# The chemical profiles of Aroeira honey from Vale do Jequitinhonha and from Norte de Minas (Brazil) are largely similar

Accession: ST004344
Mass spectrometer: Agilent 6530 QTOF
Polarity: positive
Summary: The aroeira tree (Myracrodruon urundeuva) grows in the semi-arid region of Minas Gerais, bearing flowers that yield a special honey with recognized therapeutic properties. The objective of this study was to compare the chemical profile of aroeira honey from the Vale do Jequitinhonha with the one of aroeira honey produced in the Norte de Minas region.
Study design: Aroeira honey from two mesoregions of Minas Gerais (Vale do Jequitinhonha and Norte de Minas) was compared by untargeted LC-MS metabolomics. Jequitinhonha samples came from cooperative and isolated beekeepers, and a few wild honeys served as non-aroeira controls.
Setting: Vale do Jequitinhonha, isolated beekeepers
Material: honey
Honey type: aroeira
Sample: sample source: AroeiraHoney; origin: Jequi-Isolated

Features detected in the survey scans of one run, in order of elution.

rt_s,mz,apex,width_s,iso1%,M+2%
375,265.126,1.3e3,9,-,-
375,107.072,1.1e3,6,-,-
375,330.142,1.0e3,5,-,-
376,135.045,1.6e3,12,-,-
376,134.893,1.3e3,10,-,-
376,134.942,1.3e3,7,-,-
376,132.080,4.2e3,5,-,-
376,142.065,1.4e3,4,-,-
376,131.072,1.3e3,5,-,-
377,126.967,1.3e3,19,-,-
377,323.122,1.8e3,5,-,-
377,143.072,1.7e3,4,-,-
377,140.959,1.5e3,23,-,-
378,122.967,1.7e3,9,-,-
378,320.115,9.9e2,4,-,-
378,134.940,9.7e2,12,-,-
379,149.056,1.5e3,6,-,-
379,159.092,1.3e3,4,-,-
379,104.009,1.0e3,16,-,-
380,244.941,1.9e3,20,-,-
380,170.996,1.3e3,5,-,-
380,140.985,1.1e3,12,-,-
380,174.992,1.0e3,4,-,-
380,138.965,2.0e3,4,-,-
381,196.131,1.4e3,4,-,-
381,339.157,1.4e3,5,-,-
381,409.197,4.5e3,5,-,-
381,347.292,4.2e3,4,-,-
382,193.929,1.0e3,15,-,-
383,410.204,1.2e3,3,-,-
383,137.964,1.2e3,20,-,-
383,311.074,1.0e3,4,-,-
383,100.933,2.8e3,7,-,-
384,162.130,1.2e3,4,-,-
385,207.032,1.1e3,4,-,-
385,166.959,1.4e3,9,-,-
385,501.160,1.1e3,4,-,-
386,441.804,1.1e3,11,-,-
386,127.072,1.1e3,6,-,-
386,353.302,1.0e3,8,-,-
386,120.953,1.5e3,16,-,-
386,114.129,1.0e3,8,-,-
387,265.026,1.1e3,10,-,-
387,135.043,1.1e3,5,-,-
387,315.157,9.9e2,4,-,-
388,365.105,1.8e3,8,-,-
388,136.074,1.6e3,4,-,-
388,170.997,1.2e3,10,-,-
388,167.031,1.4e3,4,-,-
388,319.128,1.3e3,4,-,-
388,232.095,1.2e3,4,-,-
388,313.182,1.0e3,6,-,-
389,146.060,1.1e3,11,-,-
389,126.968,1.2e3,8,-,-
389,174.090,1.1e3,12,-,-
390,232.136,2.2e3,6,-,-
390,402.062,2.5e3,4,-,-
390,652.245,2.2e3,6,38,-
390,274.108,1.9e3,10,-,-
390,331.149,1.5e3,16,-,-
390,150.092,1.4e3,12,-,-
390,721.215,1.2e3,10,-,-
391,244.097,2.1e3,14,-,-
391,266.129,1.6e3,9,-,-
391,218.081,1.3e3,4,-,-
391,310.078,1.2e3,3,-,-
391,554.145,1.1e3,3,-,-
391,190.086,1.4e3,18,-,-
391,202.086,1.4e3,5,-,-
391,109.944,1.1e3,3,-,-
391,228.101,1.1e3,9,-,-
391,247.114,1.1e3,9,-,-
391,314.138,1.0e3,7,-,-
392,122.096,2.8e3,4,-,-
392,217.104,2.0e3,12,-,-
392,464.062,1.8e3,15,-,-
392,143.056,1.6e3,5,-,-
392,381.050,1.2e3,11,-,-
392,424.044,1.0e3,8,-,-
392,276.055,2.0e3,9,-,-
392,144.080,1.9e3,7,-,-
392,404.060,1.1e3,7,-,-
393,280.118,2.2e3,7,-,-
393,412.091,1.9e3,10,-,-
393,145.051,1.5e3,9,-,-
393,700.232,1.3e3,8,-,-
393,134.096,9.8e2,12,-,-
393,386.082,9.7e2,6,-,-
394,162.090,3.4e3,16,-,-
394,709.190,2.6e3,10,-,-
394,143.060,1.3e3,10,-,-
394,208.097,4.2e3,15,23,-
394,127.039,2.8e3,21,-,-
394,298.128,1.8e3,6,-,-
394,268.118,1.5e3,6,-,-
395,501.159,4.0e3,5,30,-
395,418.036,2.1e3,13,37,45
395,222.114,1.0e3,6,-,-
395,405.172,2.6e3,5,-,-
395,292.026,1.8e3,7,-,-
395,163.123,1.6e3,6,-,-
395,204.101,1.4e3,4,-,-
395,514.177,1.4e3,7,-,-
395,129.103,1.2e3,11,-,-
395,140.069,1.1e3,6,-,-
396,699.231,3.0e3,10,-,-
396,529.153,2.5e3,5,34,-
396,553.147,2.3e3,6,-,-
396,230.079,1.7e3,6,-,-
396,257.978,1.6e3,7,-,-
396,731.170,1.6e3,12,-,-
396,517.179,1.4e3,4,-,-
396,677.239,1.3e3,11,-,-
396,314.100,1.1e3,5,-,-
396,332.111,4.1e3,9,-,-
396,701.211,3.5e3,4,31,-
396,382.058,2.4e3,12,-,-
396,539.159,2.3e3,4,-,-
396,556.171,2.0e3,5,40,-
396,117.058,1.8e3,5,-,-
396,470.165,1.8e3,4,-,-
396,723.195,1.8e3,4,61,-
396,715.202,1.7e3,11,-,-
396,572.141,1.6e3,4,-,-
396,679.232,1.5e3,7,52,-
396,549.168,1.4e3,5,-,-
396,1104.241,1.3e3,4,46,-
396,101.039,1.3e3,5,-,-
396,373.107,1.2e3,17,-,-
396,855.267,1.2e3,6,-,-
396,384.095,1.0e3,4,-,-
396,726.223,9.8e2,2,-,-
397,188.068,4.3e3,6,-,-
397,148.076,4.3e3,6,-,-
397,255.984,3.3e3,6,-,-
397,385.084,3.0e3,4,32,27
397,518.213,2.6e3,4,48,-
397,302.009,2.4e3,7,-,-
397,515.185,2.2e3,5,-,-
397,407.068,1.9e3,4,-,-
397,542.188,1.9e3,4,-,-
397,257.983,1.6e3,5,-,-
397,554.153,1.5e3,5,-,-
397,752.150,1.4e3,7,-,-
397,544.112,1.4e3,6,-,-
397,112.040,1.4e3,4,-,-
397,569.118,1.3e3,6,-,-
397,547.138,1.3e3,5,-,-
397,578.152,1.3e3,4,-,-
397,234.061,1.2e3,6,-,-
397,397.113,1.1e3,5,-,-
397,353.133,3.3e3,5,-,-
397,528.143,2.2e3,8,-,-
397,554.146,1.7e3,6,-,-
397,550.159,1.5e3,4,-,-
397,387.163,1.5e3,7,-,-
397,499.169,1.4e3,5,-,-
397,375.123,1.2e3,5,-,-
397,106.047,1.2e3,5,-,-
397,451.111,1.1e3,4,-,-
397,734.190,1.1e3,5,58,-
397,317.983,1.1e3,7,-,-
397,708.192,9.9e2,6,-,-
398,391.096,2.4e3,5,-,-
398,250.040,1.9e3,6,-,-
398,516.190,1.3e3,5,-,-
398,896.240,1.2e3,5,51,-
398,292.168,2.7e3,2,-,-
398,392.095,1.3e3,4,-,-
398,730.165,1.2e3,8,-,-
398,179.090,1.2e3,3,-,-
398,282.174,1.1e3,4,-,-
399,299.114,2.7e3,5,-,-
399,266.131,1.1e3,6,-,-
399,204.099,1.0e3,6,-,-
399,339.105,2.8e3,5,-,-
399,202.096,1.7e3,3,-,-
399,256.095,9.9e2,4,-,-
400,474.188,1.5e3,9,-,-
400,454.171,1.2e3,5,-,-
400,167.032,1.1e3,2,-,-
400,365.106,3.2e3,9,-,-
400,156.078,1.4e3,6,-,-
401,321.139,3.0e3,4,-,-
401,419.318,1.2e3,16,-,-
401,140.959,1.1e3,8,-,-
402,122.965,1.3e3,4,-,-
402,401.191,1.1e3,9,-,-
402,108.083,1.0e3,4,-,-
402,121.029,3.1e3,10,-,-
403,242.100,3.5e3,4,-,-
403,315.155,1.2e3,6,-,-
403,294.129,1.0e3,4,-,-
403,220.118,3.5e3,4,-,-
404,202.106,1.8e3,2,-,-
404,178.123,1.3e3,9,-,-
405,107.070,1.2e3,4,-,-
405,337.140,9.7e2,7,-,-
405,146.061,1.1e3,4,-,-
406,133.065,1.0e3,6,-,-
406,232.134,2.6e3,14,-,-
406,166.958,1.5e3,8,-,-
406,143.060,1.2e3,5,-,-
406,393.203,1.1e3,4,-,-
407,141.959,1.4e3,15,-,-
407,123.116,9.7e2,8,-,-
408,109.029,2.0e3,11,-,-
408,179.089,1.3e3,4,-,-
408,120.908,1.0e3,13,-,-
408,319.129,9.9e2,8,-,-
409,409.161,1.9e3,4,-,-
409,134.893,1.5e3,25,-,-
409,144.102,1.0e3,26,-,-
409,393.297,2.1e3,12,-,-
409,194.115,1.3e3,3,-,-
409,167.034,1.2e3,22,-,-
409,162.131,1.2e3,19,-,-
409,216.978,1.2e3,23,-,-
409,227.126,1.1e3,7,-,-
409,125.022,1.0e3,6,-,-
410,156.077,2.6e3,4,-,-
411,274.119,3.1e3,4,-,-
411,230.130,2.4e3,6,-,-
411,256.109,2.2e3,3,-,-
412,501.158,2.6e3,4,-,-
412,173.107,2.2e3,4,-,-
412,140.956,1.3e3,16,-,-
412,148.075,1.2e3,5,-,-
412,333.107,1.2e3,10,-,-
412,162.089,1.0e3,5,-,-
412,191.118,4.1e3,4,-,-
412,234.114,1.9e3,4,-,-
412,134.060,1.2e3,5,-,-
413,157.077,1.2e3,8,-,-
413,298.128,4.3e3,6,22,-
413,266.138,3.4e3,4,-,-
413,221.092,3.0e3,12,22,15
413,284.148,1.5e3,5,-,-
413,262.108,1.3e3,7,-,-
413,141.957,1.2e3,6,-,-
413,252.124,1.2e3,5,-,-
413,122.053,1.0e3,3,-,-
414,120.953,1.6e3,19,-,-
414,353.302,1.3e3,17,-,-
414,194.117,2.0e3,9,-,-
414,234.111,1.8e3,7,-,-
414,192.068,1.7e3,4,-,-
414,118.065,1.6e3,4,-,-
414,174.055,1.3e3,4,-,-
414,152.903,1.3e3,46,-,-
414,120.044,1.1e3,6,-,-
415,152.981,1.7e3,14,-,-
415,174.054,1.6e3,6,-,-
415,280.156,9.9e2,4,-,-
415,237.085,9.8e2,4,-,-
415,116.976,4.3e3,28,-,-
415,177.103,1.8e3,3,-,-
415,339.156,1.3e3,9,-,-
415,429.245,1.1e3,9,-,-
416,279.160,1.8e3,29,-,-
416,109.944,1.3e3,3,-,-
416,105.034,1.1e3,10,-,-
416,121.029,2.3e3,7,-,-
416,329.172,1.8e3,27,-,-
416,161.061,1.7e3,15,-,-
416,297.240,1.7e3,8,-,-
416,107.070,1.1e3,10,-,-
417,204.062,1.1e3,4,-,-
417,179.069,1.2e3,8,-,-
417,441.800,1.0e3,33,42,-
418,543.185,1.6e3,4,-,-
418,294.134,1.4e3,14,-,-
418,116.933,1.3e3,7,-,-
418,337.141,1.0e3,4,-,-
418,273.184,9.9e2,14,-,-
418,391.285,3.6e3,30,-,-
418,401.193,1.1e3,12,-,-
419,297.239,1.5e3,11,-,-
419,204.100,9.7e2,5,-,-
419,179.074,9.7e2,4,-,-
419,146.060,3.4e3,9,-,-
419,133.065,9.8e2,11,-,-
420,353.303,1.2e3,37,-,-
420,351.080,1.0e3,13,-,-
420,116.071,9.6e2,10,-,-
420,110.009,2.7e3,11,-,-
420,141.959,1.3e3,15,-,-
421,159.061,9.8e2,6,-,-
421,227.126,1.6e3,4,-,-
421,333.148,1.3e3,5,-,-
422,162.131,1.1e3,12,-,-
422,124.960,1.1e3,7,-,-
422,365.108,1.7e3,5,-,-
422,419.320,1.2e3,3,-,-
422,392.287,1.1e3,15,-,-
423,419.314,1.2e3,16,-,-
423,111.045,1.1e3,18,-,-
423,133.927,2.2e3,71,-,-
423,194.120,1.4e3,6,-,-
423,206.118,1.4e3,5,-,-
423,252.123,1.2e3,6,-,-
424,333.106,1.1e3,10,-,-
424,441.297,1.1e3,42,-,-
425,217.105,3.8e3,30,-,-
425,138.965,1.9e3,34,-,-
425,102.128,1.7e3,42,-,-
425,317.111,1.2e3,4,-,-
425,154.974,1.1e3,13,-,-
425,136.074,1.7e3,4,-,-
426,118.919,3.8e3,116,-,-
426,289.155,3.6e3,4,22,-
427,501.158,2.2e3,4,-,-
427,151.087,1.2e3,4,-,-
427,224.092,1.1e3,7,-,-
427,134.943,1.0e3,21,-,-
427,141.002,1.0e3,7,-,-
427,243.121,2.1e3,5,-,-
427,512.374,1.1e3,5,-,-
428,103.054,2.8e3,5,-,-
428,107.073,1.8e3,7,-,-
428,107.049,3.2e3,4,-,-
428,121.029,2.6e3,14,-,-
428,149.060,1.6e3,8,-,-
428,285.154,1.4e3,15,-,-
428,123.100,1.2e3,9,-,-
428,311.133,1.2e3,14,-,-
428,135.044,1.0e3,15,-,-
428,104.009,9.8e2,11,-,-
429,309.095,2.1e3,5,-,-
429,529.152,1.5e3,4,-,-
429,152.905,1.1e3,4,-,-
429,189.104,1.1e3,5,-,-
429,276.123,3.0e3,4,-,-
429,116.931,1.4e3,43,-,-
429,231.084,1.1e3,9,-,-
429,124.039,1.0e3,15,-,-
429,277.125,1.0e3,2,-,-
430,145.076,1.6e3,3,-,-
430,137.060,1.0e3,4,-,-
430,267.142,3.3e3,16,-,-
430,297.242,1.4e3,7,-,-
430,105.040,1.1e3,7,-,-
431,174.992,1.1e3,4,-,-
431,299.113,2.0e3,5,-,-
431,170.996,1.3e3,8,-,-
431,166.960,1.2e3,17,-,-
431,389.178,1.1e3,6,-,-
432,339.106,1.5e3,19,-,-
433,146.060,1.5e3,9,-,-
434,109.101,1.2e3,7,-,-
434,311.138,9.9e2,4,-,-
434,173.107,4.5e3,5,-,-
434,169.124,1.0e3,4,-,-
435,123.116,1.9e3,12,-,-
435,176.071,1.8e3,25,-,-
435,151.112,1.1e3,5,-,-
435,289.095,1.7e3,7,-,-
435,382.148,1.2e3,21,-,-
436,149.059,2.3e3,5,-,-
436,133.052,2.1e3,5,-,-
436,122.968,1.3e3,16,-,-
436,107.085,9.8e2,6,-,-
436,180.086,1.1e3,3,-,-
437,194.117,3.0e3,5,-,-
437,247.108,1.3e3,4,-,-
437,129.102,1.2e3,40,-,-
437,333.106,1.8e3,12,-,-
437,166.085,1.1e3,6,-,-
437,126.966,1.1e3,8,-,-
437,115.930,1.0e3,13,-,-
437,313.123,1.0e3,22,-,-
438,192.101,1.3e3,8,-,-
438,279.156,1.3e3,6,-,-
438,383.133,9.7e2,7,-,-
438,186.149,4.3e3,46,23,-
438,191.117,2.3e3,4,-,-
438,121.084,1.6e3,7,-,-
438,140.956,1.3e3,5,-,-
438,405.173,1.0e3,4,-,-
439,193.931,1.2e3,8,-,-
439,137.061,1.1e3,7,-,-
439,139.107,9.7e2,4,-,-
439,109.044,3.0e3,4,-,-
439,117.058,2.6e3,7,-,-
439,110.071,1.5e3,19,-,-
439,389.178,1.5e3,7,-,-
439,116.932,1.3e3,4,-,-
439,135.081,1.1e3,6,-,-
440,167.050,4.3e3,5,-,-
440,101.039,2.8e3,4,-,-
440,111.061,2.3e3,5,-,-
440,123.060,2.2e3,4,-,-
440,216.120,1.3e3,9,-,-
440,142.086,2.5e3,5,-,-
440,152.901,1.2e3,4,-,-
441,123.100,1.2e3,7,-,-
441,190.086,3.4e3,34,-,-
441,328.141,1.0e3,11,-,-
442,126.951,1.0e3,6,-,-
442,247.108,2.2e3,3,-,-
